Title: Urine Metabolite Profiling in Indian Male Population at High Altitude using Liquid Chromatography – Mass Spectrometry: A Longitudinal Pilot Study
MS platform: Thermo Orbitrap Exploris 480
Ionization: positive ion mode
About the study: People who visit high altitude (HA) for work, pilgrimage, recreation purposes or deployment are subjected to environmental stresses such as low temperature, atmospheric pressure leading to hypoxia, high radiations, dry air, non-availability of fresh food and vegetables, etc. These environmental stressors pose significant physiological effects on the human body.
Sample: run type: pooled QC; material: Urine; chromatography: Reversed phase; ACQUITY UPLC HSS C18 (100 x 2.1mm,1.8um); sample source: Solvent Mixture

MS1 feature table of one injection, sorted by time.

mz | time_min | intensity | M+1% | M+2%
111.0442 | 4.58 | 9.0e6 | - | -
581.2351 | 4.58 | 4.3e6 | 31 | -
196.0608 | 4.58 | 4.2e6 | - | -
553.1940 | 4.58 | 3.0e6 | - | -
286.1654 | 4.58 | 2.9e6 | - | -
529.2877 | 4.58 | 2.8e6 | - | -
671.2028 | 4.58 | 1.8e6 | - | -
121.0286 | 4.58 | 1.8e6 | - | -
326.1604 | 4.59 | 1.7e7 | 19 | -
284.1134 | 4.59 | 1.3e7 | 16 | -
170.0603 | 4.59 | 1.3e7 | - | -
601.2726 | 4.59 | 1.1e7 | 28 | -
265.1188 | 4.59 | 9.7e6 | - | -
144.0810 | 4.59 | 9.5e6 | - | -
118.0653 | 4.59 | 5.9e6 | - | -
805.3625 | 4.59 | 4.9e6 | - | -
302.1374 | 4.59 | 4.5e6 | - | -
409.1880 | 4.59 | 4.0e6 | 26 | -
338.1354 | 4.59 | 3.3e6 | - | -
555.2669 | 4.59 | 3.1e6 | - | -
143.0731 | 4.59 | 2.7e6 | - | -
135.0443 | 4.59 | 2.6e6 | - | -
160.0760 | 4.59 | 2.6e6 | - | -
289.0900 | 4.59 | 2.4e6 | - | -
623.2559 | 4.59 | 2.3e6 | - | -
130.0653 | 4.59 | 2.3e6 | - | -
339.0961 | 4.59 | 2.2e6 | - | -
474.1877 | 4.59 | 1.9e6 | - | -
238.1079 | 4.59 | 1.9e6 | - | -
266.1027 | 4.59 | 1.8e6 | - | -
249.1086 | 4.59 | 1.8e6 | - | -
132.0810 | 4.59 | 1.8e6 | - | -
256.1185 | 4.59 | 1.7e6 | - | -
560.1884 | 4.61 | 1.4e7 | 30 | -
171.0556 | 4.61 | 2.9e6 | - | -
428.1924 | 4.61 | 2.6e6 | - | -
226.3709 | 4.61 | 2.3e6 | - | -
215.1757 | 4.61 | 2.3e6 | - | -
153.0549 | 4.61 | 2.2e6 | - | -
567.2557 | 4.61 | 2.1e6 | - | -
434.1236 | 4.61 | 1.8e6 | - | -
437.1928 | 4.61 | 1.7e6 | - | -
326.0382 | 4.63 | 1.1e7 | - | -
180.0659 | 4.63 | 6.4e6 | - | -
491.2510 | 4.63 | 5.9e6 | - | -
290.1604 | 4.63 | 5.4e6 | - | -
216.1235 | 4.63 | 3.9e6 | - | -
416.1309 | 4.63 | 3.6e6 | - | -
548.1886 | 4.63 | 3.3e6 | - | -
173.0811 | 4.63 | 3.2e6 | - | -
152.0345 | 4.63 | 3.0e6 | - | -
373.1249 | 4.63 | 1.9e6 | - | -
359.1279 | 4.63 | 1.8e6 | - | -
198.0587 | 4.63 | 1.8e6 | - | -
362.1388 | 4.63 | 1.8e6 | - | -
269.1501 | 4.64 | 8.6e6 | 15 | -
332.1823 | 4.64 | 8.3e6 | 16 | -
309.1427 | 4.64 | 5.8e6 | - | -
224.0922 | 4.64 | 4.9e6 | - | -
208.1449 | 4.64 | 3.9e6 | - | -
563.1881 | 4.64 | 3.9e6 | - | -
298.1654 | 4.64 | 3.6e6 | - | -
168.0658 | 4.64 | 3.5e6 | - | -
270.1342 | 4.64 | 2.8e6 | - | -
222.1606 | 4.64 | 2.5e6 | - | -
262.1654 | 4.64 | 2.1e6 | - | -
255.2073 | 4.66 | 1.4e7 | 13 | -
376.1247 | 4.66 | 1.3e7 | 14 | -
231.1344 | 4.66 | 9.1e6 | 12 | -
531.1356 | 4.66 | 5.2e6 | 24 | -
192.1057 | 4.66 | 5.0e6 | - | -
419.1306 | 4.66 | 4.8e6 | - | -
174.0553 | 4.66 | 4.1e6 | - | -
251.1396 | 4.66 | 4.0e6 | - | -
237.1239 | 4.66 | 4.0e6 | - | -
137.0599 | 4.66 | 2.6e6 | - | -
411.2135 | 4.66 | 2.5e6 | - | -
260.0592 | 4.66 | 2.2e6 | - | -
261.2178 | 4.66 | 2.1e6 | - | -
209.0812 | 4.66 | 2.0e6 | - | -
402.1406 | 4.66 | 1.8e6 | - | -
276.1811 | 4.68 | 9.6e6 | - | -
236.0956 | 4.68 | 6.0e6 | 9 | -
293.1138 | 4.68 | 4.8e6 | 20 | -
181.0723 | 4.68 | 3.9e6 | - | -
404.1562 | 4.68 | 2.5e6 | - | -
288.0542 | 4.68 | 1.9e6 | - | -
295.2022 | 4.68 | 1.8e6 | - | -
428.1198 | 4.68 | 1.8e6 | - | -
393.2241 | 4.69 | 1.3e7 | 19 | -
254.1028 | 4.69 | 1.0e7 | 10 | -
231.1708 | 4.69 | 9.3e6 | - | -
292.1220 | 4.69 | 8.2e6 | 13 | 12
447.2170 | 4.69 | 4.5e6 | - | -
302.1605 | 4.69 | 3.7e6 | - | -
215.0918 | 4.69 | 3.5e6 | 14 | -
455.1881 | 4.69 | 2.1e6 | - | -
243.1708 | 4.69 | 2.1e6 | - | -
201.1125 | 4.69 | 1.8e6 | - | -
172.0972 | 4.71 | 6.6e6 | - | -
